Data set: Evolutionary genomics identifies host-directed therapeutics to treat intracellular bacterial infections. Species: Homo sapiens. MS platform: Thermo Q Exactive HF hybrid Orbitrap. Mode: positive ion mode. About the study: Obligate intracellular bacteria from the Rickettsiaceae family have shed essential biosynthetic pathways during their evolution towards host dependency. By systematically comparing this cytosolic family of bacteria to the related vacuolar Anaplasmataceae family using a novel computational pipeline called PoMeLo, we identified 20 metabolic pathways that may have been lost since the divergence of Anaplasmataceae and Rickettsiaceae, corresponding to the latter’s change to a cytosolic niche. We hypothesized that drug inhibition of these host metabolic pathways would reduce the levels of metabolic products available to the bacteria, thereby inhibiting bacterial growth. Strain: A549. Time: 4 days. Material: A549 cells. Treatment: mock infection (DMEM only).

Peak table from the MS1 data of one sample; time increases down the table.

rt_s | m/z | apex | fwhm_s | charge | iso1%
384 | 820.6205 | 2.1e6 | 4 | - | -
384 | 814.1976 | 1.5e6 | 3 | - | -
384 | 915.7523 | 1.3e6 | 5 | - | -
384 | 836.6136 | 6.6e6 | 5 | 1 | 44
384 | 778.6212 | 3.5e6 | 6 | - | -
384 | 681.4834 | 2.4e6 | 12 | 1 | 28
384 | 878.6630 | 1.8e6 | 7 | 1 | 69
384 | 791.5625 | 1.8e6 | 10 | - | -
384 | 1548.1366 | 1.5e6 | 2 | 1 | 102
384 | 901.7380 | 1.4e6 | 7 | - | -
384 | 611.6457 | 1.3e6 | 4 | - | -
384 | 808.6233 | 1.2e6 | 6 | - | -
384 | 780.6309 | 9.0e5 | 5 | - | -
385 | 827.6665 | 2.8e6 | 6 | - | -
385 | 856.6898 | 1.4e6 | 6 | - | -
385 | 750.5583 | 4.3e6 | 7 | - | -
385 | 1281.8417 | 3.0e6 | 5 | 1 | 99
385 | 665.5123 | 1.6e6 | 3 | - | -
385 | 1567.1814 | 1.4e6 | 3 | - | -
385 | 624.6400 | 1.0e6 | 3 | - | -
386 | 537.5356 | 2.5e6 | 19 | - | -
386 | 836.6547 | 2.1e6 | 10 | - | -
386 | 1592.1958 | 1.6e6 | 6 | 1 | 81
386 | 862.6297 | 1.4e6 | 9 | 1 | 64
386 | 823.4690 | 1.2e6 | 6 | - | -
386 | 521.5125 | 9.7e5 | 26 | - | -
386 | 617.5040 | 9.3e5 | 8 | - | -
386 | 890.6628 | 8.9e6 | 7 | 1 | 50
386 | 787.6707 | 8.0e6 | 5 | 1 | 19
386 | 846.6411 | 4.5e6 | 4 | 1 | 73
386 | 680.4810 | 4.3e6 | 23 | - | -
386 | 579.5353 | 1.4e6 | 5 | - | -
386 | 697.3656 | 1.1e6 | 4 | - | -
386 | 813.6257 | 9.3e5 | 2 | - | -
387 | 777.6199 | 1.2e7 | 6 | - | -
387 | 854.6734 | 1.4e6 | 4 | - | -
387 | 788.6708 | 3.7e6 | 3 | 1 | 28
387 | 588.5333 | 1.1e6 | 3 | - | -
387 | 761.6554 | 8.4e6 | 4 | 1 | 48
387 | 548.5401 | 7.2e6 | 4 | 1 | 40
387 | 615.4964 | 6.3e6 | 9 | 1 | 35
387 | 339.2892 | 5.6e6 | 10 | 1 | 26
387 | 575.5028 | 5.5e6 | 4 | 1 | 30
387 | 311.2578 | 4.3e6 | 9 | - | -
387 | 718.5725 | 3.0e6 | 13 | 1 | 47
387 | 1467.1202 | 2.2e6 | 2 | 1 | 35
387 | 631.4707 | 2.0e6 | 7 | 1 | 39
387 | 593.5146 | 1.5e6 | 8 | - | -
387 | 643.5303 | 1.2e6 | 4 | - | -
387 | 538.5390 | 1.1e6 | 25 | - | -
388 | 1542.1812 | 5.3e6 | 4 | 1 | 106
388 | 1524.1338 | 4.7e6 | 3 | 1 | 87
388 | 589.4802 | 3.4e6 | 8 | - | -
388 | 833.6499 | 1.9e6 | 6 | - | -
388 | 1564.1503 | 1.0e6 | 2 | - | -
388 | 918.6857 | 9.9e5 | 11 | - | -
388 | 779.6186 | 8.6e5 | 4 | - | -
388 | 301.7879 | 2.7e6 | 5 | - | -
388 | 1475.1243 | 1.5e6 | 6 | 1 | 81
388 | 1531.2171 | 1.1e6 | 3 | - | -
389 | 1560.1929 | 5.3e6 | 6 | 1 | 103
389 | 717.5629 | 4.9e6 | 7 | - | -
389 | 1557.2302 | 3.8e6 | 3 | 1 | 93
389 | 782.6506 | 1.7e6 | 5 | 1 | 63
389 | 1550.1907 | 1.6e6 | 7 | 1 | 88
389 | 898.6994 | 1.3e6 | 8 | - | -
389 | 606.5538 | 7.8e6 | 5 | - | -
389 | 838.6876 | 5.4e6 | 11 | - | -
389 | 768.5520 | 3.6e6 | 7 | 1 | 45
389 | 1534.1764 | 3.3e6 | 7 | 1 | 75
389 | 613.5538 | 2.0e6 | 7 | - | -
389 | 550.5555 | 1.5e6 | 4 | - | -
389 | 1514.1169 | 1.3e6 | 6 | - | -
389 | 1181.9854 | 1.3e6 | 5 | - | -
389 | 747.7243 | 1.3e6 | 4 | - | -
389 | 1590.1671 | 1.2e6 | 6 | 1 | 77
389 | 688.5502 | 9.9e5 | 4 | - | -
389 | 747.9496 | 9.6e5 | 2 | - | -
389 | 804.6374 | 6.4e6 | 12 | 1 | 33
389 | 847.6891 | 3.1e6 | 6 | - | -
389 | 1532.2062 | 1.7e6 | 4 | 1 | 102
389 | 756.6332 | 1.6e6 | 5 | - | -
390 | 1586.2100 | 4.4e6 | 5 | 1 | 101
390 | 833.6724 | 3.2e6 | 5 | 1 | 51
390 | 1462.1214 | 1.9e6 | 5 | - | -
390 | 757.6375 | 1.3e6 | 4 | - | -
390 | 313.2737 | 2.7e6 | 7 | - | -
390 | 1548.1989 | 2.0e6 | 5 | 1 | 116
390 | 1516.1279 | 1.6e6 | 4 | - | -
390 | 839.6895 | 1.3e6 | 12 | - | -
390 | 1154.7601 | 1.2e6 | 8 | - | -
391 | 837.6854 | 8.8e6 | 12 | - | -
391 | 510.5248 | 3.7e6 | 5 | 1 | 28
391 | 1520.1537 | 2.9e6 | 2 | - | -
391 | 1470.9325 | 2.2e6 | 5 | 1 | 40
391 | 607.5576 | 2.1e6 | 5 | - | -
391 | 848.6927 | 1.6e6 | 5 | - | -
391 | 1339.0765 | 1.5e6 | 7 | 1 | 84
391 | 1536.1870 | 1.1e6 | 7 | - | -
391 | 1564.1522 | 1.0e6 | 2 | - | -
391 | 755.6191 | 9.1e5 | 3 | - | -
391 | 1463.1243 | 2.0e6 | 5 | 1 | 48
391 | 1474.1202 | 1.7e6 | 7 | - | -
391 | 1508.1437 | 1.6e6 | 7 | 1 | 81
391 | 1530.1540 | 1.2e6 | 4 | 1 | 72
391 | 1208.0032 | 1.0e6 | 9 | 1 | 89
391 | 301.7969 | 4.6e6 | 2 | - | -
391 | 1570.2148 | 2.9e6 | 7 | - | -
391 | 917.6820 | 2.6e6 | 12 | - | -
391 | 1515.1199 | 1.2e6 | 5 | - | -
391 | 391.2843 | 9.9e5 | 10 | - | -
391 | 337.2737 | 9.6e5 | 8 | - | -
392 | 784.5852 | 7.1e6 | 5 | 1 | 54
392 | 1526.1519 | 3.5e6 | 7 | 1 | 110
392 | 874.6680 | 2.1e6 | 5 | 1 | 66
392 | 1468.9257 | 5.1e6 | 6 | 1 | 98
392 | 1485.9524 | 4.4e6 | 6 | 1 | 87
392 | 664.4578 | 2.1e6 | 22 | 1 | 28
392 | 815.6872 | 1.7e6 | 4 | - | -
392 | 641.5119 | 1.5e6 | 5 | 1 | 50
392 | 592.5670 | 1.2e6 | 5 | - | -
392 | 745.3999 | 1.0e6 | 5 | - | -
392 | 879.6666 | 8.5e5 | 4 | - | -
393 | 1579.2236 | 1.1e6 | 4 | - | -
393 | 622.5409 | 9.4e5 | 4 | - | -
393 | 637.5600 | 7.9e6 | 7 | 1 | 27
393 | 601.5193 | 1.0e6 | 8 | - | -
393 | 849.6565 | 9.2e6 | 6 | - | -
393 | 1518.1658 | 7.8e6 | 6 | 1 | 86
393 | 797.5884 | 6.7e6 | 5 | - | -
393 | 916.6796 | 3.2e6 | 15 | - | -
393 | 808.6659 | 2.9e6 | 5 | 1 | 69
393 | 820.6201 | 2.7e6 | 4 | - | -
393 | 818.6415 | 2.6e6 | 4 | 1 | 64
393 | 1552.2013 | 2.2e6 | 5 | - | -
394 | 774.5925 | 4.7e6 | 9 | 1 | 22
394 | 856.6913 | 2.4e6 | 5 | 1 | 48
394 | 1291.8606 | 1.4e6 | 5 | 1 | 83
394 | 496.5087 | 1.1e6 | 3 | - | -
394 | 686.5716 | 2.6e6 | 18 | - | -
394 | 648.5565 | 1.3e6 | 8 | - | -
394 | 1561.2301 | 1.0e6 | 5 | - | -
395 | 829.6462 | 3.1e6 | 3 | - | -
395 | 1282.8728 | 2.8e6 | 5 | - | -
395 | 1553.2076 | 2.2e6 | 7 | - | -
395 | 1570.2527 | 7.5e6 | 4 | 1 | 144
395 | 1596.2604 | 1.6e6 | 3 | 1 | 89
395 | 772.2450 | 1.3e6 | 3 | 2 | 67
395 | 873.7428 | 1.2e6 | 5 | - | -
395 | 1287.8252 | 8.5e5 | 2 | - | -
396 | 859.7259 | 1.2e6 | 5 | - | -
396 | 1267.8534 | 4.3e6 | 5 | 1 | 30
396 | 742.5748 | 3.8e6 | 12 | 1 | 57
396 | 849.6181 | 1.6e6 | 6 | - | -
396 | 1560.2326 | 1.5e6 | 5 | - | -
396 | 1283.8753 | 1.5e6 | 5 | - | -
396 | 821.6218 | 1.5e6 | 3 | - | -
396 | 794.6045 | 7.3e6 | 6 | 1 | 47
396 | 1574.2556 | 2.4e6 | 6 | 1 | 81
396 | 858.6216 | 1.7e6 | 11 | 1 | 56
396 | 773.0237 | 1.6e6 | 5 | - | -
396 | 942.6956 | 1.1e6 | 13 | - | -
397 | 757.5907 | 7.2e6 | 9 | 1 | 27
397 | 810.6372 | 5.4e6 | 5 | 1 | 45
397 | 748.9726 | 1.1e6 | 5 | - | -
397 | 631.5663 | 1.0e6 | 15 | - | -
397 | 816.6700 | 9.4e5 | 2 | - | -
397 | 848.6152 | 3.0e6 | 4 | - | -
397 | 783.6076 | 2.9e6 | 8 | - | -
397 | 734.5697 | 2.4e6 | 6 | 1 | 58
397 | 876.6844 | 2.3e6 | 5 | - | -
397 | 748.2565 | 2.0e6 | 4 | 1 | 51
397 | 1494.1899 | 1.5e6 | 4 | - | -
397 | 747.4495 | 1.2e6 | 6 | - | -
397 | 1562.2430 | 1.1e6 | 6 | - | -
397 | 850.6230 | 1.1e6 | 3 | - | -
397 | 874.7453 | 8.6e5 | 4 | - | -
398 | 825.6882 | 8.5e6 | 5 | 1 | 65
398 | 770.6039 | 8.5e6 | 6 | 1 | 48
398 | 301.7914 | 4.0e6 | 2 | - | -
398 | 749.7799 | 2.0e6 | 3 | - | -
398 | 852.6749 | 1.9e6 | 4 | - | -
398 | 1588.2617 | 1.6e6 | 6 | 1 | 121
398 | 749.0074 | 1.5e6 | 6 | - | -
398 | 849.7415 | 1.1e6 | 5 | - | -
398 | 731.5770 | 8.6e5 | 4 | - | -
398 | 822.6368 | 9.2e6 | 13 | 1 | 59
398 | 1577.2747 | 2.6e6 | 4 | - | -
398 | 835.7254 | 1.3e6 | 5 | - | -
399 | 782.6020 | 7.2e6 | 7 | - | -
399 | 1526.1720 | 3.2e6 | 5 | 1 | 102
399 | 1495.1940 | 1.3e6 | 5 | - | -
399 | 806.6754 | 4.6e6 | 6 | 1 | 41
399 | 642.5464 | 2.5e6 | 4 | 1 | 47
399 | 1502.1907 | 8.9e6 | 3 | 1 | 106
399 | 787.6720 | 4.1e6 | 6 | - | -
399 | 1534.1558 | 2.1e6 | 4 | 1 | 100
399 | 804.5902 | 1.8e6 | 6 | 1 | 69
399 | 1578.2786 | 1.2e6 | 3 | - | -
399 | 1150.7843 | 9.4e5 | 6 | - | -
